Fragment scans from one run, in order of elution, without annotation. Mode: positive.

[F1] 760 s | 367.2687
105.0636:100, 117.0891:37, 122.0535:45, 132.0472:36, 134.1394:23, 281.0906:36, 287.1165:29, 289.0199:35
293.1899:41, 302.8225:18, 309.0741:25, 310.1021:32, 322.6897:17, 322.8442:9, 323.3091:5, 323.8402:13
334.2076:16, 336.2055:27, 348.2613:39, 349.1246:45, 350.2250:17, 364.9469:5, 365.1803:30, 365.7616:13

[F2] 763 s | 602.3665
115.0548:13, 158.0619:18, 188.0723:12, 259.1378:16, 285.1782:14, 303.1754:25, 313.9117:14, 314.1311:17
319.1019:9, 320.1327:13, 327.1271:16, 341.2609:19, 347.2166:25, 348.2076:15, 367.1526:16, 383.1014:9
390.1534:20, 391.2279:37, 391.3858:14, 406.6736:13, 408.1130:20, 443.0570:10, 455.1647:16, 485.1140:15
500.5588:18, 506.2957:9, 521.4171:12, 528.1859:12, 567.3279:100, 568.3210:15, 569.3243:10, 571.5840:16
585.3310:10, 599.3538:12, 600.3754:11, 602.3616:48

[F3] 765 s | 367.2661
105.0666:49, 107.0501:37, 110.0176:35, 117.0973:100, 123.0846:35, 142.0764:31, 288.1363:42, 294.2066:24
295.1150:22, 297.0778:53, 306.2162:50, 307.1757:51, 345.2521:7, 349.2113:50, 350.0958:30, 351.0687:12
364.8740:18, 365.2115:32

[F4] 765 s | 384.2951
106.0700:6, 112.0688:7, 115.0743:15, 117.0905:100, 118.0882:24, 121.0771:9, 206.9383:6, 255.0724:8
275.0692:7, 289.1842:5, 291.2078:6, 292.0028:4, 297.0535:6, 300.1570:7, 309.0756:6, 311.1115:8
315.9036:2, 324.2559:6, 325.1968:2, 326.1246:7, 337.1718:7, 339.1221:7, 342.1146:6, 347.0478:5
351.1628:3, 365.2911:8, 366.1621:9, 367.0245:8, 367.2673:78, 367.4229:8, 367.7942:3, 368.2777:6
368.4200:3, 368.8384:3, 369.2672:23

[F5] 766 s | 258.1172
99.0203:47, 100.0303:6, 100.0740:6, 101.0166:5, 103.0537:4, 105.0619:10, 109.0722:5, 112.0225:20
112.9647:2, 113.0310:68, 114.0346:5, 115.0290:8, 117.0976:5, 118.0540:6, 126.0370:100, 127.0462:17
137.0592:6, 144.0442:22

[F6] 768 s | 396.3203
98.0928:8, 99.0958:1, 109.0681:1, 121.0980:1, 164.2005:1, 275.0911:1, 301.2222:1, 379.2727:1
380.1454:1, 380.2937:1, 381.3083:1, 394.1346:1, 394.3115:14, 396.3238:100

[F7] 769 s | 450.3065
106.0759:8, 115.0701:6, 120.9506:4, 123.0408:8, 129.0669:5, 136.0644:7, 258.1154:6, 273.7239:3
282.0995:5, 287.1018:6, 325.0993:5, 339.6805:2, 340.1713:6, 382.2916:9, 385.1915:5, 388.1624:3
389.1053:5, 398.3141:7, 404.1634:4, 404.6920:3, 411.9858:3, 413.3984:10, 414.3365:56, 415.0578:10
415.3689:6, 419.0810:3, 431.2845:3, 446.7496:3, 447.1986:4, 447.7405:3, 447.8716:4, 447.9863:2
448.1594:4, 448.3031:11, 448.6691:3, 450.3037:100

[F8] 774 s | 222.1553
91.0501:20, 93.0674:4, 94.0731:2, 102.0568:6, 102.0846:7, 103.0515:100, 104.0613:9, 105.0626:4
108.0642:4, 111.0317:2, 117.0540:2, 119.0745:1, 120.0773:1, 121.0636:71, 122.0660:16, 123.0907:1
128.1066:2, 133.0772:1, 133.1319:2, 135.0857:3, 137.9792:1, 138.0893:7, 139.0957:2, 147.0900:2
154.0683:2

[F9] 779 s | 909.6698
177.8587:1, 186.7849:2, 223.8702:2, 330.8824:1, 390.6550:2, 396.2512:1, 398.0074:3, 398.1628:2
398.3402:69, 399.3444:100, 399.6597:1, 400.1385:3, 400.3476:40, 400.6578:1, 401.0423:1, 401.3566:3
402.0460:1, 407.4046:1

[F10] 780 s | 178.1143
102.0423:1, 103.0510:19, 104.0549:2, 105.0691:100, 106.0723:13, 122.0959:2

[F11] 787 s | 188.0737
91.0510:2, 101.0265:5, 101.9572:2, 102.0446:100, 102.9083:4, 103.0489:26, 105.0558:10, 115.0485:5
116.0522:3, 116.9456:2, 117.0543:79, 117.9021:1, 118.0322:4, 119.0444:5, 128.0528:44, 128.9705:2
129.0578:27, 130.0537:5, 131.0672:5, 133.0560:4, 134.0687:4, 143.0724:6, 146.0539:7, 155.0482:4
188.0743:6

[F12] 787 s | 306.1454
103.0547:5, 104.0458:6, 105.0525:2, 115.0509:5, 121.0740:5, 127.0554:6, 128.0594:4, 130.0798:15
133.0510:4, 152.9741:2, 154.0660:5, 155.0654:5, 198.8941:3, 218.1563:1, 232.1178:10, 240.1436:1
257.0955:4, 258.0882:5, 259.1039:11, 260.1170:13, 270.2369:1, 274.1203:44, 274.9876:5, 275.1337:13
276.1039:28, 276.2921:3, 277.0993:5, 277.2254:5, 288.2617:4, 291.1227:34, 304.1352:5, 304.2256:6
306.1479:100

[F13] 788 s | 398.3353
98.0930:100, 99.0964:8, 105.0678:3, 107.0830:3, 109.1018:3, 121.0993:3, 126.1253:8, 133.0988:3
382.3086:8, 383.3182:3, 396.3242:5

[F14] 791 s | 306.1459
105.0619:4, 107.0496:4, 118.0455:9, 121.0700:2, 130.0247:5, 148.0871:10, 154.0721:13, 243.0925:5
258.1150:11, 259.0894:10, 260.0922:8, 260.7690:4, 272.7540:3, 274.1138:48, 275.1443:12, 275.9397:6
276.0965:36, 288.2287:4, 291.1230:24, 304.1919:9, 306.1448:100

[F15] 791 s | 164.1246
103.0519:14, 104.0566:2, 105.0689:100, 106.0713:15, 122.0956:2

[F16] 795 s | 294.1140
91.0475:4, 98.0038:5, 99.0272:4, 103.0555:3, 105.0700:9, 110.0537:6, 112.0195:3, 112.9616:1
113.0315:31, 119.0482:5, 121.0413:4, 126.0419:21, 127.0785:5, 133.9682:4, 137.0594:5, 144.0440:10
153.9096:1, 276.1111:8, 280.0824:3, 292.2242:4, 294.1130:100

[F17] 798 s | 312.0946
54.8993:31, 98.0919:34, 105.0783:31, 107.0772:37, 117.0526:26, 121.0761:17, 154.0579:39, 209.0860:24
210.1482:13, 254.9398:13, 255.0754:100, 268.1703:40, 275.1929:40, 284.2024:19, 287.1139:36, 296.1481:20
310.2070:20

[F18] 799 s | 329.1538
103.0514:10, 104.0604:2, 105.0686:100, 106.0714:18, 122.0925:5, 164.1026:2, 329.1531:2

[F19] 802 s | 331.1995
97.0589:3, 99.0767:5, 103.0582:4, 104.0519:5, 105.0674:22, 106.0723:17, 114.8968:4, 122.0776:5
123.0945:8, 124.1064:4, 131.0451:8, 144.0724:2, 147.0800:3, 159.0962:3, 261.0917:7, 266.9763:2
271.2123:5, 273.8583:2, 282.2378:6, 285.1431:5, 287.1401:5, 288.6832:2, 299.1712:6, 304.1266:5
307.2695:4, 313.1744:3, 315.0401:6, 317.0621:6, 327.9999:2, 329.3067:5, 331.1989:100

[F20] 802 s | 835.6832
165.0531:5, 216.9951:2, 259.9409:2, 287.2729:2, 336.9734:2, 342.0876:7, 343.0986:2, 359.1041:6
363.2224:7, 380.9351:3, 382.3363:2, 398.3574:8, 399.2908:5, 399.9716:4, 400.3568:100, 400.8616:1
401.0216:3, 401.3714:72, 401.8218:2, 402.3806:5, 402.7134:2, 416.3907:7, 439.3312:6, 447.4812:3
448.6960:1, 490.1754:8, 510.1344:7, 608.3920:4, 655.0538:10, 694.8763:6, 717.8531:6, 722.2645:6
765.9033:2, 766.8279:1, 775.4984:7, 801.3813:4

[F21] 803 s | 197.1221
88.9454:11, 94.0433:26, 95.0413:37, 97.0288:68, 99.0392:37, 103.0494:30, 105.0287:26, 105.0662:30
107.0600:36, 108.0573:25, 109.9679:9, 110.0404:32, 111.0376:39, 115.0547:91, 117.0552:100, 121.0574:33
123.0372:23, 125.0580:50, 125.1671:7, 135.0421:37, 153.0556:25, 167.0669:99, 168.0729:35, 179.0926:23

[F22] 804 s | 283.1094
114.0392:2, 118.0537:7, 140.0400:16, 154.0578:14, 167.0626:26, 168.1123:10, 169.0750:19, 223.0809:18
257.0902:12, 265.0940:79, 265.9895:17, 283.1104:100

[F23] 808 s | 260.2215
88.0780:57, 103.0468:98, 106.0809:43, 115.0541:45, 121.0786:35, 127.1171:15, 130.0628:100, 134.1022:54
144.0761:53, 146.0661:47

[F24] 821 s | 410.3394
108.0795:5, 111.0991:4, 143.0271:2, 143.1399:3, 260.2328:3, 267.1896:5, 273.8594:1, 276.1653:4
281.0812:2, 293.9466:2, 297.2149:4, 300.0918:4, 328.2715:7, 346.1606:4, 349.0906:4, 350.1795:4
351.2104:4, 357.8595:5, 361.1315:3, 366.1486:5, 368.3154:4, 377.1555:3, 392.1564:1, 408.3063:3
408.4371:2, 408.8203:1, 410.3444:100

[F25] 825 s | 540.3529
102.0840:12, 105.0594:9, 109.1039:13, 119.0776:8, 127.0445:11, 133.0980:10, 288.3331:5, 295.2373:9
297.1643:9, 298.0725:10, 319.2349:8, 322.1111:8, 349.2050:9, 372.1287:4, 382.8750:5, 410.3610:7
412.3314:9, 414.3586:9, 415.2043:9, 415.3490:8, 459.1964:9, 467.6864:4, 468.3091:26, 469.3070:26
476.5785:4, 478.2908:12, 486.3253:100, 487.3145:28, 488.3336:6, 504.3260:6, 519.3002:7, 522.3769:13
524.1675:11, 533.2549:8, 535.9847:4, 537.4496:6

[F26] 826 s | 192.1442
103.0527:23, 104.0571:3, 105.0704:100, 106.0724:13, 122.0948:8

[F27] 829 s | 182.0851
92.0373:29, 93.0522:32, 94.0215:34, 95.0447:28, 96.0357:97, 97.0711:23, 97.9777:34, 104.0317:10
105.0695:28, 107.0870:29, 108.0781:100, 110.0794:8, 111.0470:29, 111.9024:7, 112.0849:29, 123.0888:23
134.0651:22, 164.0690:34, 165.0599:21

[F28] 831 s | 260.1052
103.0469:15, 104.0662:5, 105.8823:1, 115.0557:11, 116.0556:6, 119.9678:2, 121.0707:8, 127.0487:6
128.0620:6, 130.0600:14, 130.1086:12, 132.0509:4, 142.0663:15, 143.0721:30, 174.1006:9, 186.1516:2
258.0891:5, 260.1072:100

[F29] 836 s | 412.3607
105.0771:7, 112.1111:10, 133.0967:3, 134.0567:3, 136.1108:3, 150.1390:3, 161.0723:1, 257.0479:2
265.0932:1, 267.2156:2, 275.1299:2, 292.2151:3, 295.2727:2, 296.1621:3, 304.1035:2, 311.1552:2
314.2271:3, 332.1841:3, 339.2495:2, 358.3045:2, 364.7709:1, 379.1343:2, 382.0742:3, 382.3167:8
394.3189:2, 396.1986:2, 396.3181:7, 397.4043:2, 412.3588:100

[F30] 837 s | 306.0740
91.0456:2, 103.0473:3, 105.0645:7, 122.0447:1, 122.1025:1, 147.8202:1, 153.0681:2, 169.1533:2
182.9996:1, 197.2245:2, 207.0447:2, 241.0662:1, 262.0627:2, 265.0314:2, 271.1429:3, 276.1974:2
279.0505:10, 280.0743:1, 288.1386:2, 289.1352:1, 289.7090:1, 290.0452:7, 291.0561:31, 292.0563:6
304.1072:2, 304.3208:1, 306.0761:100

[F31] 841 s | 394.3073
79.0502:4, 96.0450:3, 98.0917:14, 98.9319:4, 105.0774:4, 109.0931:3, 116.0617:4, 133.0595:6
150.1431:5, 225.9144:4, 259.0286:5, 260.2259:4, 275.1204:4, 280.0631:3, 280.1407:3, 297.1069:3
302.2078:4, 307.1837:2, 308.1162:4, 311.1569:1, 333.2030:4, 341.0942:3, 342.9601:2, 343.2782:2
349.1773:2, 359.3104:1, 374.1498:3, 377.1893:3, 380.8119:3, 391.1939:2, 391.9828:3, 392.2588:8
394.3059:100

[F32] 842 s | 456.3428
98.0929:4, 105.0642:4, 109.0974:4, 140.9543:3, 262.1351:3, 275.1753:3, 290.0547:4, 293.1891:3
300.1768:4, 302.1317:4, 302.3005:3, 314.0881:4, 322.1777:4, 325.1121:5, 337.1974:3, 338.2681:4
345.1603:5, 350.1321:3, 379.1533:3, 380.3170:6, 385.2808:3, 394.2966:3, 394.9388:3, 396.3225:29
397.1473:4, 397.3225:8, 398.3454:3, 399.2011:3, 402.2503:4, 405.2454:4, 424.0682:5, 429.2930:4
439.2253:4, 452.1543:3, 454.2776:5, 456.3412:100

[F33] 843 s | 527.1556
105.0611:5, 114.0655:6, 140.8407:1, 149.0187:4, 183.1050:2, 273.8733:1, 281.0895:4, 281.9554:2
293.1097:4, 295.1488:3, 296.1166:2, 305.1770:5, 323.0758:1, 335.0956:4, 365.1769:2, 374.2168:2
380.1904:3, 380.3267:5, 396.1427:5, 398.1726:3, 398.3175:5, 402.0388:1, 423.3395:3, 430.2077:4
455.1438:2, 469.2198:3, 474.2999:5, 479.7452:2, 481.1211:5, 493.2732:5, 510.5324:2, 524.2678:3
524.5657:2, 525.2347:4, 525.3702:5, 527.1486:100

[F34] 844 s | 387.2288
96.0571:5, 105.0669:89, 105.9748:2, 106.0706:51, 107.0806:10, 107.9136:2, 108.0752:5, 123.1245:3
129.0390:7, 133.1203:5, 159.0861:4, 254.0719:6, 278.1916:4, 283.1564:2, 291.0587:4, 293.0282:5
301.1052:5, 312.2162:6, 314.1352:5, 323.1053:3, 333.2168:7, 334.2125:4, 341.0476:2, 342.1563:3
343.2054:2, 345.1911:9, 360.1896:6, 362.1944:4, 362.2792:4, 368.1366:6, 371.2156:4, 383.4629:2
384.3409:3, 385.2215:6, 385.3174:7, 387.2336:100

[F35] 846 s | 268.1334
91.0535:12, 102.9769:1, 103.0531:100, 104.0406:12, 105.0787:25, 119.0512:7, 121.0633:28, 121.9748:5
122.0657:15, 131.0434:59, 132.0485:8, 180.0261:2, 251.0835:19, 252.0981:4

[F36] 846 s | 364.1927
102.0856:65, 105.0613:45, 107.0866:53, 126.0375:53, 129.9905:49, 130.0438:58, 130.1734:36, 133.0532:59
173.0062:42, 177.0617:63, 225.0843:14, 273.2053:26, 276.1726:49, 291.2349:47, 307.0641:35, 316.2572:49
317.9660:19, 319.1533:19, 326.2880:44, 345.3151:21, 362.1242:100, 362.2969:28, 362.3959:19

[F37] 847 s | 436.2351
97.0188:40, 103.0521:72, 105.0659:46, 109.0921:22, 146.0585:32, 149.0274:51, 201.0983:36, 208.2526:27
247.0812:32, 257.8345:17, 261.1747:13, 270.1030:49, 273.0678:48, 304.0804:27, 312.1768:21, 324.1217:33
326.0754:34, 329.0987:22, 348.1155:48, 352.0760:51, 373.1943:12, 393.0551:19, 395.2542:41, 417.3271:19
418.2193:28, 419.1266:27, 434.1695:22, 434.3047:100

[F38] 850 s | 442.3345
105.0696:53, 115.0722:34, 117.0923:57, 122.1095:38, 259.1620:19, 266.0591:43, 267.1096:31, 271.0741:40
273.1671:17, 273.9406:17, 283.2347:36, 301.2206:19, 302.2634:47, 309.2218:81, 313.0943:34, 320.0894:35
321.0580:43, 329.1910:44, 353.2529:49, 356.1418:33, 366.2942:44, 367.3399:46, 368.2831:22, 369.2358:34
371.2567:59, 372.2622:44, 382.4343:51, 388.2524:26, 407.2674:29, 425.3122:100, 426.0638:23, 426.3820:25
426.9066:14, 430.7151:17, 439.4504:44, 440.2661:59

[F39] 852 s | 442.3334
99.0732:21, 105.0662:26, 106.0661:41, 117.0891:100, 121.1282:24, 175.1373:11, 245.0543:14, 269.1181:11
272.1909:16, 281.1298:14, 286.1832:12, 287.1474:16, 290.1483:18, 291.2151:11, 292.2207:16, 298.1433:14
307.0937:18, 309.2175:32, 311.1464:12, 318.0998:15, 325.1137:17, 326.2448:19, 346.2426:14, 351.2220:19
354.1642:16, 366.3366:13, 368.2956:12, 369.2297:21, 381.4158:11, 406.2305:15, 412.2480:11, 423.1901:18
425.3084:32, 426.3094:42, 440.2764:42, 440.4124:17

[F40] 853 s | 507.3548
97.0607:22, 272.2182:15, 281.0874:13, 303.2530:15, 315.2329:11, 318.1037:15, 332.1461:11, 342.1321:15
345.2033:12, 346.2067:13, 355.2556:14, 360.2662:11, 363.1593:12, 371.1322:17, 371.2445:10, 372.1875:18
376.2635:24, 378.2781:70, 379.2736:24, 379.3741:19, 380.2690:11, 382.1395:12, 391.1894:11, 391.3162:13
393.2876:10, 393.3861:13, 404.3029:12, 405.2632:13, 416.2155:15, 437.2477:15, 460.2258:11, 464.3606:17
490.2826:11, 505.2194:31, 505.3422:77, 507.3512:100

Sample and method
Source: Bacteria (unidentified marine isolate)
Instrument: micrOTOF-Q II
Study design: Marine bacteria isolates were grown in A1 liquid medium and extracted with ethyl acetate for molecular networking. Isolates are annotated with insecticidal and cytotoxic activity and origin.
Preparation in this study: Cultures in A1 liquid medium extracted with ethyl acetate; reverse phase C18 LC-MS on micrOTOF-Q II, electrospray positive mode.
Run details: method: C18 reverse phase, ESI positive, micrOTOF-Q II; material: bacterial culture extract; extract: ethyl acetate; medium: A1 liquid medium; insecticidal activity class: C
Data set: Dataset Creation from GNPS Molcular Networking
